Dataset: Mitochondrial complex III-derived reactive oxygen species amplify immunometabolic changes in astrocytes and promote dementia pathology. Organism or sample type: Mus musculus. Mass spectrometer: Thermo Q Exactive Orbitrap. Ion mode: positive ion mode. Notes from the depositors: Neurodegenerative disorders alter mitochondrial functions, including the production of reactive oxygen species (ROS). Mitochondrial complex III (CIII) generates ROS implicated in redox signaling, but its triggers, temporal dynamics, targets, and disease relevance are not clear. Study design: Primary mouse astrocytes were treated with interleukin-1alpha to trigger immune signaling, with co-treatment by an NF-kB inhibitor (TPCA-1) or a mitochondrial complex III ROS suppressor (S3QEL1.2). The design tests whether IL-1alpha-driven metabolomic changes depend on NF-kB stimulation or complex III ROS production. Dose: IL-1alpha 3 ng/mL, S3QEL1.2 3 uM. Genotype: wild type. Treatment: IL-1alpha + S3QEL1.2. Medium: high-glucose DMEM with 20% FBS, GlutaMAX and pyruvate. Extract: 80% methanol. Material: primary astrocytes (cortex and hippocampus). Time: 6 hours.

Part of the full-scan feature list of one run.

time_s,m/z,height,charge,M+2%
413,494.208,1.4e5,-,-
413,85.028,7.9e4,-,-
413,439.108,6.8e4,-,-
413,417.126,5.8e4,-,-
413,94.032,5.8e4,-,-
413,319.149,4.6e4,-,-
413,148.042,4.5e4,-,-
414,160.097,1.7e5,-,-
414,305.095,7.3e4,-,-
414,215.139,6.3e4,-,-
414,734.402,4.2e4,-,-
415,104.070,4.9e5,-,-
415,226.105,2.1e5,-,-
415,205.120,1.7e5,-,-
415,86.093,1.0e5,-,-
415,289.069,5.3e4,-,-
415,384.144,4.5e4,-,-
417,144.982,4.4e5,-,-
417,146.980,2.6e5,-,-
417,145.049,1.2e5,-,-
417,236.124,1.1e5,-,-
417,270.148,1.0e5,-,-
417,700.417,9.0e4,1,-
417,89.107,8.0e4,-,-
417,818.636,6.5e4,-,-
417,784.580,6.1e4,-,-
417,116.107,5.9e4,-,-
417,191.048,5.8e4,-,-
417,516.261,5.2e4,-,-
417,569.322,4.3e4,-,-
418,204.133,3.8e5,-,-
418,85.028,1.1e5,-,-
418,809.586,9.0e4,-,-
418,204.138,7.9e4,-,-
418,350.713,7.2e4,2,-
418,789.617,6.8e4,-,-
418,813.683,6.5e4,-,-
418,127.123,4.7e4,-,-
419,348.174,3.3e5,-,-
419,132.110,3.2e5,-,-
419,257.116,2.6e5,-,-
419,811.602,1.2e5,1,-
419,329.142,1.1e5,-,-
419,591.305,9.1e4,-,-
419,285.165,6.0e4,-,-
419,75.031,6.0e4,-,-
419,495.210,5.9e4,-,-
419,498.249,4.5e4,-,-
419,368.170,4.5e4,-,-
419,744.381,4.4e4,-,-
419,172.169,4.1e4,-,-
420,132.108,4.5e5,-,-
420,438.242,3.9e5,1,17
420,118.082,3.5e5,-,-
420,460.223,2.5e5,1,8
420,202.118,2.1e5,-,-
420,132.113,1.3e5,-,-
420,277.150,1.1e5,-,-
420,427.106,7.6e4,-,-
420,592.307,7.1e4,-,-
420,87.093,5.4e4,-,-
420,172.152,5.1e4,-,-
420,84.057,4.4e4,-,-
421,118.081,2.6e5,-,-
421,257.122,5.6e4,-,-
423,520.232,5.1e4,-,-
423,204.108,4.9e4,-,-
424,223.165,1.3e5,-,-
425,118.090,5.1e5,-,-
425,118.092,2.8e5,-,-
425,176.131,7.6e4,-,-
425,229.227,5.8e4,-,-
425,192.102,5.5e4,-,-
425,334.101,4.6e4,-,-
425,460.238,4.2e4,-,-
425,346.073,4.1e4,-,-
425,168.065,3.7e4,-,-
426,209.092,4.1e5,1,-
426,156.042,3.2e5,-,-
426,321.201,1.1e5,-,-
426,769.555,4.5e4,-,-
426,127.086,4.2e4,-,-
426,218.138,3.5e4,-,-
426,249.081,3.3e4,-,-
426,263.027,3.2e4,-,-
427,119.083,3.3e5,1,-
427,264.081,3.2e5,1,-
427,235.165,3.2e5,1,-
427,202.107,2.7e5,1,-
427,258.074,1.7e5,-,-
427,318.077,1.3e5,1,-
427,257.146,1.3e5,-,-
427,177.136,1.1e5,-,-
427,279.098,9.2e4,-,-
427,192.065,7.5e4,-,-
427,241.103,6.1e4,-,-
427,120.055,5.8e4,-,-
427,362.058,4.5e4,-,-
427,362.045,4.4e4,-,-
427,171.095,3.8e4,-,-
427,336.125,3.4e4,-,-
429,283.113,2.0e5,-,-
429,128.953,8.2e4,-,-
429,247.003,7.3e4,-,-
429,220.106,6.9e4,-,-
429,133.133,5.7e4,-,-
429,223.041,4.3e4,-,-
429,280.055,3.4e4,-,-
429,724.526,3.1e4,-,-
430,324.090,1.2e5,-,-
430,302.108,6.9e4,-,-
430,461.196,5.7e4,-,-
430,390.152,5.2e4,-,-
430,185.165,4.3e4,-,-
430,378.085,3.8e4,-,-
430,112.075,3.6e4,-,-
430,240.027,3.5e4,-,-
431,373.181,4.2e5,1,14
431,395.163,2.2e5,1,8
431,184.097,1.3e5,-,-
431,221.115,6.6e4,-,-
431,548.240,6.6e4,-,-
431,184.056,3.4e4,-,-
432,307.043,4.1e5,1,9
432,332.096,1.8e5,-,-
432,327.140,9.7e4,-,-
432,241.227,3.9e4,-,-
432,403.177,3.5e4,-,-
434,236.074,2.0e5,-,-
434,86.093,7.6e4,-,-
434,196.004,7.4e4,-,-
434,252.047,4.2e4,-,-
434,155.081,3.3e4,-,-
434,182.077,3.2e4,-,-
435,146.980,2.0e5,-,-
435,132.118,1.4e5,-,-
435,142.050,5.2e4,-,-
435,146.092,4.9e4,-,-
435,238.071,4.8e4,-,-
435,76.039,4.5e4,-,-
435,258.119,4.4e4,-,-
435,155.118,3.9e4,-,-
435,182.081,3.5e4,-,-
436,256.120,2.7e5,-,-
436,329.142,1.3e5,-,-
436,220.069,1.2e5,-,-
436,80.049,8.8e4,-,-
436,132.083,8.5e4,-,-
436,156.077,7.1e4,-,-
436,217.092,5.7e4,-,-
436,542.227,5.4e4,-,-
436,342.169,4.2e4,-,-
436,115.050,4.1e4,-,-
436,82.997,4.1e4,-,-
436,228.232,3.9e4,-,-
436,169.079,3.7e4,-,-
437,133.107,4.1e5,-,-
437,132.110,3.4e5,-,-
437,460.223,3.1e5,1,15
437,199.084,9.3e4,-,-
437,369.166,6.1e4,-,-
437,836.613,6.1e4,1,-
437,351.213,6.1e4,-,-
437,82.065,5.7e4,-,-
437,102.091,5.3e4,-,-
437,428.244,5.2e4,-,-
437,307.147,4.7e4,-,-
437,382.210,4.7e4,-,-
437,280.075,4.4e4,-,-
437,373.321,4.1e4,-,-
438,138.066,3.0e5,-,-
438,180.076,2.5e5,-,-
438,383.142,2.2e5,1,-
438,700.417,1.3e5,1,44
438,498.250,7.1e4,-,-
438,368.170,6.3e4,-,-
438,239.111,5.8e4,-,-
438,569.323,5.4e4,1,-
438,516.261,5.0e4,-,-
438,140.107,5.0e4,-,-
438,136.112,4.6e4,-,-
438,142.086,4.3e4,-,-
438,518.237,3.8e4,-,-
438,119.093,3.4e4,-,-
438,439.229,3.3e4,-,-
440,104.070,5.0e5,-,-
440,174.123,3.0e5,-,-
440,591.305,1.2e5,1,47
440,520.232,1.1e5,1,-
440,274.113,1.0e5,-,-
440,427.245,7.6e4,2,-
440,217.129,4.9e4,-,-
440,350.712,4.7e4,-,-
440,172.116,3.8e4,-,-
441,214.092,1.9e5,-,-
441,349.176,9.3e4,-,-
441,427.106,8.0e4,-,-
441,115.075,7.7e4,-,-
441,285.165,6.9e4,-,-
441,787.602,5.9e4,-,-
441,177.069,5.7e4,-,-
441,222.079,5.6e4,-,-
441,744.381,4.5e4,-,-
441,156.102,4.3e4,-,-
441,502.409,4.3e4,-,-
441,544.344,3.9e4,-,-
441,188.175,3.8e4,-,-
441,558.188,3.8e4,-,-
441,435.218,3.6e4,-,-
441,133.109,3.4e4,-,-
442,367.168,1.9e5,-,-
442,207.081,1.3e5,-,-
442,178.053,7.6e4,-,-
442,370.233,5.3e4,-,-
442,536.206,4.0e4,-,-
442,145.049,3.2e4,-,-
443,132.111,2.2e5,-,-
443,84.081,1.8e5,-,-
443,405.124,1.7e5,1,-
443,673.308,3.7e4,-,-
443,522.231,3.4e4,-,-
443,80.948,3.3e4,-,-
443,759.570,3.3e4,-,-
444,407.223,2.9e5,1,13
444,213.142,6.6e4,-,-
444,258.093,3.7e4,-,-
444,131.162,3.4e4,-,-
446,389.150,1.5e5,-,-
446,117.113,1.4e5,-,-
446,429.205,8.2e4,1,-
446,164.056,4.3e4,-,-
446,100.050,4.0e4,-,-
446,490.216,3.4e4,-,-
446,491.193,3.3e4,-,-
446,296.095,3.2e4,-,-
447,276.128,8.0e4,-,-
447,336.150,6.0e4,-,-
447,449.159,4.9e4,-,-
447,489.214,3.9e4,-,-
447,418.140,3.2e4,-,-
448,246.082,1.7e5,1,15
448,160.108,1.2e5,-,-
448,317.155,1.2e5,1,-
448,153.090,9.5e4,-,-
448,298.110,6.4e4,-,-
448,374.105,6.3e4,-,-
448,186.038,4.3e4,-,-
448,211.996,3.9e4,-,-
449,168.063,2.3e5,-,-
449,358.132,7.3e4,1,-
449,416.212,5.6e4,-,-
449,111.092,4.5e4,-,-
449,243.011,4.0e4,-,-
449,258.068,3.9e4,-,-
449,334.051,3.6e4,-,-
449,122.060,3.2e4,-,-
451,227.037,2.6e5,-,-
451,138.055,2.4e5,-,-
451,318.077,1.7e5,1,14
451,165.043,4.5e4,-,-
451,480.219,3.4e4,-,-
451,396.087,3.2e4,-,-
451,144.927,3.2e4,-,-
452,178.086,3.3e5,-,-
452,146.019,5.9e4,-,-
452,400.080,3.9e4,-,-
453,141.066,4.3e5,-,-
453,206.027,3.4e5,-,-
453,247.003,2.1e5,1,15
453,104.992,1.5e5,-,-
453,128.953,1.5e5,-,-
453,329.006,5.9e4,-,-
453,214.064,4.6e4,-,-
453,378.085,4.5e4,-,-
453,205.086,3.9e4,-,-
455,210.100,3.0e5,1,-
455,223.041,8.7e4,1,27
455,349.124,8.5e4,-,-
455,208.025,5.0e4,-,-
455,418.181,4.4e4,-,-
455,207.124,3.5e4,-,-
455,258.108,3.2e4,-,-
456,328.138,4.1e5,-,-
456,90.091,3.1e5,-,-
456,391.072,5.7e4,-,-
456,294.085,4.0e4,-,-
456,306.028,3.2e4,-,-
457,194.117,2.3e5,1,-
457,170.117,2.2e5,1,-
457,207.028,3.5e4,-,-
458,350.120,1.8e5,1,-
458,350.096,9.3e4,1,-
458,245.160,7.6e4,-,-
458,125.107,3.5e4,-,-
458,507.211,3.3e4,-,-
460,287.087,3.4e5,1,18
460,328.114,1.9e5,1,20
460,309.069,1.4e5,1,18
460,188.061,5.5e4,-,-
460,205.110,4.9e4,-,-
460,331.064,3.4e4,-,-
460,153.050,3.3e4,-,-
460,150.112,3.2e4,-,-
461,146.060,4.4e5,1,-
461,144.081,2.8e5,1,-
461,118.065,2.5e5,-,-
461,159.091,2.2e5,-,-
461,194.084,1.6e5,1,-
461,132.081,1.3e5,-,-
461,244.079,1.3e5,-,-
461,206.094,1.1e5,-,-
461,170.060,1.1e5,-,-
461,453.137,5.6e4,-,-
461,165.044,5.2e4,-,-
461,491.177,5.1e4,-,-
461,265.034,4.6e4,-,-
461,274.077,3.4e4,-,-
462,112.050,3.0e5,-,-
462,302.145,2.0e5,-,-
462,143.072,5.3e4,-,-
462,602.188,4.9e4,-,-
462,182.077,4.1e4,-,-
462,290.087,3.6e4,-,-
462,117.057,3.4e4,-,-
463,398.099,2.3e5,1,18
463,376.117,1.9e5,1,22
463,282.048,1.2e5,-,-
463,243.053,1.1e5,-,-
463,250.050,9.6e4,-,-
463,436.138,9.2e4,1,-
463,580.207,8.4e4,1,-
463,547.150,8.2e4,1,-
463,130.065,7.3e4,-,-
463,474.094,5.1e4,-,-
463,74.023,4.2e4,-,-
463,134.031,4.0e4,-,-
463,246.123,3.4e4,-,-
463,624.170,3.3e4,-,-
463,603.190,3.1e4,-,-
465,273.075,2.2e5,-,-
465,316.136,1.9e5,-,-
465,525.168,1.5e5,1,21
465,227.079,1.3e5,-,-
465,191.085,7.4e4,-,-
465,224.112,7.2e4,-,-
465,569.132,6.1e4,-,-
465,492.111,5.2e4,-,-
465,174.112,4.2e4,-,-
465,496.076,4.0e4,-,-
465,381.099,3.6e4,-,-
465,188.078,3.4e4,-,-
465,275.072,3.4e4,-,-
466,194.022,3.8e5,-,-
466,321.078,3.0e5,1,20
466,102.055,2.9e5,-,-
466,343.060,2.6e5,1,18
466,470.129,1.5e5,1,24
466,295.057,1.4e5,1,23
466,254.080,8.1e4,-,-
466,270.148,5.9e4,-,-
466,420.093,5.3e4,-,-
466,181.162,5.1e4,-,-
466,221.092,4.3e4,-,-
466,419.055,3.8e4,-,-
467,294.154,3.7e5,1,-
467,150.050,1.2e5,-,-
467,441.037,4.8e4,-,-
467,514.093,4.5e4,-,-
467,480.102,4.4e4,-,-
467,396.042,4.0e4,-,-
467,365.054,3.6e4,-,-
468,254.030,4.5e5,-,-
468,425.063,7.0e4,-,-
468,267.058,6.1e4,-,-
468,276.025,4.6e4,-,-
470,336.033,1.2e5,1,-
470,222.055,1.0e5,-,-
470,270.004,1.0e5,-,-
470,131.081,3.9e4,-,-
470,333.012,3.8e4,-,-
470,313.055,3.2e4,-,-
471,256.028,8.2e4,-,-
471,183.974,5.0e4,-,-
472,114.055,3.6e5,1,-
472,255.031,6.3e4,-,-
472,366.044,3.2e4,-,-
473,372.186,6.9e4,-,-
475,283.122,3.2e4,-,-
476,167.055,8.6e4,-,-
476,282.119,4.8e4,-,-
476,327.067,4.6e4,-,-
476,276.126,3.1e4,-,-
477,129.102,4.5e4,-,-
477,378.049,3.3e4,-,-
478,237.039,8.3e4,-,-
478,182.032,3.6e4,-,-
480,304.166,6.4e4,-,-
480,253.052,5.1e4,-,-
481,305.162,2.8e5,1,-
481,277.014,2.1e5,1,12
